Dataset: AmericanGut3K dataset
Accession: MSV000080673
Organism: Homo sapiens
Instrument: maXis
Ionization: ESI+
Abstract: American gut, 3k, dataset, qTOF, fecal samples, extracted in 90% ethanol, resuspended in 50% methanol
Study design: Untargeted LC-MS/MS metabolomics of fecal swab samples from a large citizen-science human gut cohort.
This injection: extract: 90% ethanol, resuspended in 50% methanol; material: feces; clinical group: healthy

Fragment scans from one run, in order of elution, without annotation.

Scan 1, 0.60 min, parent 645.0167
m, 8–33 %:
529.481	535.660
s, > 33 %:
180.073	255.993	327.995	338.863	352.878	378.013	389.431	398.221	431.784	432.974	446.427	453.092	464.027	467.087	477.182	514.929	603.048	622.839	627.142	645.019

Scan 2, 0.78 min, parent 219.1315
m, 8–33 %:
90.054	114.053	119.037	140.068	146.959	158.015	158.073	159.990	184.097	201.122	202.109	217.109
s, > 33 %:
116.037	132.098	173.128

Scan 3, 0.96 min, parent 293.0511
w, ≤ 8 %:
151.028	190.120	194.839	203.061	207.053	247.051	249.016	251.034	273.166	285.103	289.252	289.910
m, 8–33 %:
99.039	120.084	133.018	155.124	163.028	170.085	177.045	195.055	258.080
s, > 33 %:
265.060

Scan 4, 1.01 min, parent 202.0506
w, ≤ 8 %:
128.973	140.988	153.969	178.972	197.003
m, 8–33 %:
84.959	119.972	132.097	140.102	202.051
s, > 33 %:
122.094

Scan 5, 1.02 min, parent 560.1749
w, ≤ 8 %:
83.085	140.103	197.091	204.044	221.064	222.057	243.074	301.173	346.066	351.020	356.061	378.133	381.693	383.108	387.109	429.236	512.075
m, 8–33 %:
122.094	203.055	220.063	381.112
s, > 33 %:
202.050

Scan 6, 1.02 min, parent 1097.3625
w, ≤ 8 %:
122.092	204.046	384.109	401.129	438.079	512.090	557.216	563.181	741.237	742.237
m, 8–33 %:
197.095	203.053	220.063	382.118	383.111	561.176	562.177	739.235	740.228
s, > 33 %:
202.052	381.112	560.174

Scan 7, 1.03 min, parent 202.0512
w, ≤ 8 %:
97.031	97.086	116.070	123.096	145.072	178.984	183.063
m, 8–33 %:
119.974	140.101	202.051
s, > 33 %:
122.094

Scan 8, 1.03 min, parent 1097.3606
w, ≤ 8 %:
122.093	197.096	204.049	333.926	383.109	387.110	555.216	563.161	646.694	647.200	741.231	918.285
m, 8–33 %:
203.052	220.062	382.116	561.176	562.169	739.233	740.239
s, > 33 %:
202.052	381.113	560.175

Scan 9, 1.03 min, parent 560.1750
w, ≤ 8 %:
83.085	119.973	140.103	197.093	199.091	204.043	221.062	222.054	268.943	333.932	346.073	351.022	368.044	382.112	383.116	387.113	513.071
m, 8–33 %:
122.094	203.057	220.062
s, > 33 %:
202.051	381.112

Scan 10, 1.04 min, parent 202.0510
w, ≤ 8 %:
95.086	101.104	115.957	123.100	128.065	129.100	133.985	137.983	140.104	146.080	174.189
m, 8–33 %:
119.974	202.049
s, > 33 %:
122.094

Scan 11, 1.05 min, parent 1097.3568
w, ≤ 8 %:
122.093	198.096	204.047	301.157	333.926	376.160	378.108	646.698	740.236	741.229	742.232
m, 8–33 %:
197.097	203.056	220.062	382.117	383.110	561.181	562.171	739.237
s, > 33 %:
202.051	381.113	560.175

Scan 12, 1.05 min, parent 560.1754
w, ≤ 8 %:
83.085	119.974	123.096	140.103	180.068	197.099	199.095	204.053	205.051	268.942	301.154	333.916	350.032	351.021	382.114	383.106	512.069
m, 8–33 %:
122.095	203.055	220.061	381.110
s, > 33 %:
202.051

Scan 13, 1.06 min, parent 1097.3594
w, ≤ 8 %:
122.094	197.095	203.053	204.048	301.156	376.156	383.110	555.222	563.175	646.696	647.203	647.702
m, 8–33 %:
220.063	382.116	561.178	562.174	739.235	740.239	741.230
s, > 33 %:
202.051	381.113	560.174

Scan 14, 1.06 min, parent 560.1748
w, ≤ 8 %:
83.085	123.096	197.095	199.101	203.054	204.048	221.069	222.059	268.944	301.155	305.020	346.068	351.023	376.160	382.114	383.106	433.095	434.114
m, 8–33 %:
122.093	220.063	381.109
s, > 33 %:
202.051

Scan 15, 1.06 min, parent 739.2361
w, ≤ 8 %:
83.085	197.098	203.052	204.047	268.942	333.926	351.019	383.110	387.108	433.095	468.140	477.134	512.069	561.180	580.156	594.151
m, 8–33 %:
122.094	220.061	382.110	560.178
s, > 33 %:
202.052	381.113

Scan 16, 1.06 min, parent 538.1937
w, ≤ 8 %:
82.986	84.088	119.876	147.111	181.073	199.070	199.117	262.150	268.152	276.950	279.049	279.190	341.142	357.232	360.131	362.132
m, 8–33 %:
198.082	277.048	361.130
s, > 33 %:
83.085	180.068	359.132

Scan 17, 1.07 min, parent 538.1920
w, ≤ 8 %:
84.087	180.134	182.065	197.097	198.047	224.767	262.143	277.053	278.053	341.123	357.053	359.080	360.242	367.069	371.082
m, 8–33 %:
181.071	198.080	360.127	361.128
s, > 33 %:
83.085	180.069	359.132

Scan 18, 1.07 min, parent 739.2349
w, ≤ 8 %:
83.084	203.054	204.050	221.064	236.945	301.157	333.925	351.020	378.107	387.105	469.143	477.140	580.166	594.153
m, 8–33 %:
122.094	220.062	382.115	383.111	468.141	560.177
s, > 33 %:
202.051	381.112

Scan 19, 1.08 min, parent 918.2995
w, ≤ 8 %:
204.047	301.155	351.025	387.112	559.174
m, 8–33 %:
83.084	122.093	197.097	203.051	220.061	346.068	382.115	383.110	512.073	557.166	557.667	558.165	561.181	562.166
s, > 33 %:
202.051	381.112	560.175

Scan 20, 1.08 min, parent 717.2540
w, ≤ 8 %:
84.089	181.073	182.064	198.081	277.049	279.053	341.121	359.060	359.696	538.203	539.187
m, 8–33 %:
180.070	360.134	361.129
s, > 33 %:
83.085	359.131

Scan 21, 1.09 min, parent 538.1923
w, ≤ 8 %:
85.093	181.073	182.067	199.078	200.081	245.145	279.042	295.970	359.028	361.133	389.469
m, 8–33 %:
84.088	198.080	277.050	360.136
s, > 33 %:
83.085	180.069	359.130

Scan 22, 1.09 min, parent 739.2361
w, ≤ 8 %:
119.971	197.095	203.052	204.053	221.066	222.056	350.040	351.018	433.097	468.137	478.139	512.072	557.177	580.164	594.151
m, 8–33 %:
122.094	220.062	382.117	383.107	560.177
s, > 33 %:
202.051	381.113

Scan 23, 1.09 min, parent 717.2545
w, ≤ 8 %:
84.088	181.071	182.069	198.079	277.052	362.124	538.188
m, 8–33 %:
83.085	180.069	360.133	361.127
s, > 33 %:
359.130

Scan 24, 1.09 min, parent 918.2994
w, ≤ 8 %:
180.068	197.094	203.052	204.047	305.029	333.926	346.071	383.114	433.096	558.672	562.173
m, 8–33 %:
122.094	220.063	382.117	512.068	557.167	557.669	558.167	561.179
s, > 33 %:
202.051	381.112	560.171

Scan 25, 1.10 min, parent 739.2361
w, ≤ 8 %:
83.085	197.095	221.062	250.931	268.945	351.022	376.161	381.059	383.107	387.112	433.108	468.139	512.072	562.176	580.148
m, 8–33 %:
122.094	203.055	220.062	382.119	560.175
s, > 33 %:
202.051	381.112

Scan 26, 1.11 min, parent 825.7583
m, 8–33 %:
83.084	84.089	180.070	250.931	268.947	346.070	351.021	381.113	429.994	433.095	469.137	477.143	494.065	514.064	559.173	594.153	644.021
s, > 33 %:
468.138	512.070	557.167	557.667	558.165

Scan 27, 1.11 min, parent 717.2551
w, ≤ 8 %:
84.086	181.071	182.063	197.091	198.079	277.054	359.015	362.125	538.200
m, 8–33 %:
180.071	360.132	361.127
s, > 33 %:
83.085	359.132

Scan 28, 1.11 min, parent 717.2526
w, ≤ 8 %:
84.089	181.071	198.080	200.073	277.052	360.058	360.092	538.196
m, 8–33 %:
83.085	180.070	360.134	361.130
s, > 33 %:
359.130

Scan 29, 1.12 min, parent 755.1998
w, ≤ 8 %:
153.947	171.957	315.001	350.032	585.638
m, 8–33 %:
152.964	170.978	188.984	218.025	250.928	351.021	353.027	397.083	433.101	505.128	514.195	576.142	595.154	596.154
s, > 33 %:
100.110	268.942	594.151

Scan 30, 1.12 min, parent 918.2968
w, ≤ 8 %:
83.084	250.930	301.156	351.020	376.161	378.121	512.073	594.156
m, 8–33 %:
122.096	197.094	203.053	220.062	346.069	382.111	557.169	557.665	558.164	561.181	562.172
s, > 33 %:
202.051	381.112	560.173
